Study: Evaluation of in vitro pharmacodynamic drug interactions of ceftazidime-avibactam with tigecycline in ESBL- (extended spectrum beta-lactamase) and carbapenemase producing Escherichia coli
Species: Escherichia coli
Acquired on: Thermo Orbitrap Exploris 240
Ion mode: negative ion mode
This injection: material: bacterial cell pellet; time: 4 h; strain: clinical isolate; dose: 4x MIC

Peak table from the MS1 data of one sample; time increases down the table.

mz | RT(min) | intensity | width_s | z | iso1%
183.9310 | 7.63 | 1.1e5 | 3 | - | -
211.9317 | 7.63 | 8.3e4 | 4 | - | -
164.8399 | 7.64 | 1.8e6 | 12 | - | -
286.9122 | 7.64 | 6.1e5 | 28 | - | -
224.0406 | 7.64 | 4.1e5 | 4 | - | -
302.0180 | 7.64 | 1.2e5 | 4 | - | -
223.0442 | 7.64 | 9.2e4 | 4 | - | -
159.9057 | 7.65 | 9.8e5 | 4 | - | -
217.0200 | 7.65 | 9.8e4 | 16 | - | -
166.8353 | 7.66 | 7.6e5 | 8 | - | -
249.1266 | 7.66 | 1.4e5 | 4 | - | -
161.9031 | 7.66 | 1.2e5 | 9 | - | -
156.0436 | 7.67 | 1.9e6 | 5 | 1 | 5
164.8364 | 7.67 | 1.1e6 | 7 | - | -
123.9023 | 7.67 | 8.2e4 | 10 | - | -
174.8292 | 7.68 | 2.2e6 | 10 | - | -
174.8274 | 7.68 | 8.5e5 | 11 | - | -
173.8315 | 7.68 | 5.6e5 | 5 | 1 | 13
186.9249 | 7.68 | 3.8e5 | 7 | - | -
259.8164 | 7.68 | 3.5e5 | 6 | - | -
156.9911 | 7.68 | 2.8e5 | 11 | - | -
180.0880 | 7.68 | 2.2e5 | 6 | - | -
265.0752 | 7.68 | 2.1e5 | 13 | - | -
219.8456 | 7.68 | 2.0e5 | 7 | - | -
136.8634 | 7.68 | 1.4e5 | 7 | - | -
261.8926 | 7.68 | 8.5e4 | 7 | - | -
61.0182 | 7.69 | 1.8e6 | 4 | - | -
183.9311 | 7.69 | 1.2e6 | 7 | - | -
257.8194 | 7.69 | 9.6e5 | 7 | - | -
258.8193 | 7.69 | 9.0e4 | 7 | - | -
156.9122 | 7.70 | 9.1e5 | 10 | 1 | 6
255.8224 | 7.70 | 8.6e5 | 7 | - | -
235.9739 | 7.70 | 1.5e5 | 11 | - | -
206.9747 | 7.70 | 1.5e5 | 7 | - | -
189.8617 | 7.70 | 1.1e5 | 8 | - | -
181.9530 | 7.70 | 9.8e4 | 9 | - | -
217.0033 | 7.71 | 8.4e5 | 11 | 1 | 8
176.8264 | 7.71 | 5.4e5 | 6 | - | -
171.8345 | 7.71 | 4.4e5 | 5 | - | -
185.9282 | 7.71 | 3.5e5 | 7 | 1 | 14
202.0265 | 7.71 | 1.4e5 | 12 | - | -
221.8427 | 7.71 | 1.2e5 | 7 | - | -
182.9359 | 7.71 | 7.8e4 | 6 | - | -
141.0172 | 7.72 | 1.3e6 | 9 | 1 | 5
203.0233 | 7.72 | 1.6e5 | 13 | - | -
136.8635 | 7.72 | 1.5e5 | 8 | - | -
184.9344 | 7.72 | 1.3e5 | 4 | - | -
208.9348 | 7.73 | 1.4e6 | 8 | - | -
159.9057 | 7.73 | 1.2e6 | 8 | 1 | 9
179.9558 | 7.73 | 2.3e5 | 9 | - | -
194.9061 | 7.73 | 2.3e5 | 13 | - | -
193.8158 | 7.73 | 8.7e4 | 9 | - | -
61.0182 | 7.74 | 1.7e6 | 4 | - | -
134.8950 | 7.74 | 8.7e5 | 4 | - | -
166.8358 | 7.74 | 6.9e5 | 7 | - | -
278.9752 | 7.74 | 1.2e5 | 7 | - | -
234.9760 | 7.74 | 8.7e4 | 10 | - | -
276.9781 | 7.75 | 3.0e5 | 6 | - | -
300.9682 | 7.75 | 1.9e5 | 6 | - | -
172.8426 | 7.75 | 7.5e4 | 16 | - | -
154.9340 | 7.76 | 2.3e5 | 33 | - | -
174.8398 | 7.77 | 8.3e4 | 18 | - | -
329.9230 | 7.79 | 2.0e5 | 6 | - | -
133.0523 | 7.79 | 1.8e5 | 3 | - | -
254.9388 | 7.79 | 1.0e5 | 15 | - | -
234.9313 | 7.79 | 9.8e4 | 16 | - | -
132.8865 | 7.80 | 1.0e6 | 21 | - | -
331.9193 | 7.80 | 1.7e5 | 6 | - | -
257.9250 | 7.80 | 1.1e5 | 15 | - | -
128.0355 | 7.81 | 2.0e6 | 10 | 1 | 5
198.9546 | 7.82 | 7.5e5 | 14 | - | -
75.0089 | 7.84 | 3.2e5 | 22 | - | -
133.0523 | 7.86 | 2.4e5 | 11 | - | -
70.9462 | 7.86 | 1.2e5 | 13 | - | -
145.0509 | 7.87 | 1.7e5 | 9 | - | -
112.9994 | 7.87 | 8.2e4 | 10 | - | -
176.8263 | 7.88 | 9.4e4 | 3 | - | -
105.0195 | 7.88 | 9.4e4 | 11 | - | -
72.9432 | 7.88 | 9.0e4 | 10 | - | -
187.0978 | 7.89 | 1.9e5 | 11 | 1 | 14
116.0355 | 7.90 | 2.5e5 | 11 | 1 | 7
112.9858 | 7.90 | 2.3e5 | 15 | - | -
131.0352 | 7.90 | 1.9e5 | 9 | - | -
89.0245 | 7.91 | 1.1e6 | 29 | - | -
173.0821 | 7.91 | 2.0e5 | 9 | 1 | 10
197.9582 | 7.91 | 1.9e5 | 14 | - | -
88.0041 | 7.91 | 1.7e5 | 11 | - | -
159.0665 | 7.91 | 1.1e5 | 9 | - | -
275.9355 | 7.91 | 8.8e4 | 16 | - | -
102.0198 | 7.91 | 7.5e4 | 11 | - | -
176.8263 | 7.92 | 1.7e5 | 2 | - | -
185.0506 | 7.92 | 7.6e4 | 10 | - | -
92.9281 | 7.93 | 9.7e5 | 5 | - | -
258.9212 | 7.93 | 3.9e5 | 15 | - | -
98.0249 | 7.93 | 1.2e5 | 24 | - | -
330.9193 | 7.94 | 6.8e5 | 7 | - | -
276.9318 | 7.94 | 3.5e5 | 14 | - | -
332.9163 | 7.94 | 3.0e5 | 6 | 1 | 18
311.9123 | 7.94 | 1.2e5 | 6 | - | -
312.9087 | 7.95 | 5.0e5 | 7 | 1 | 25
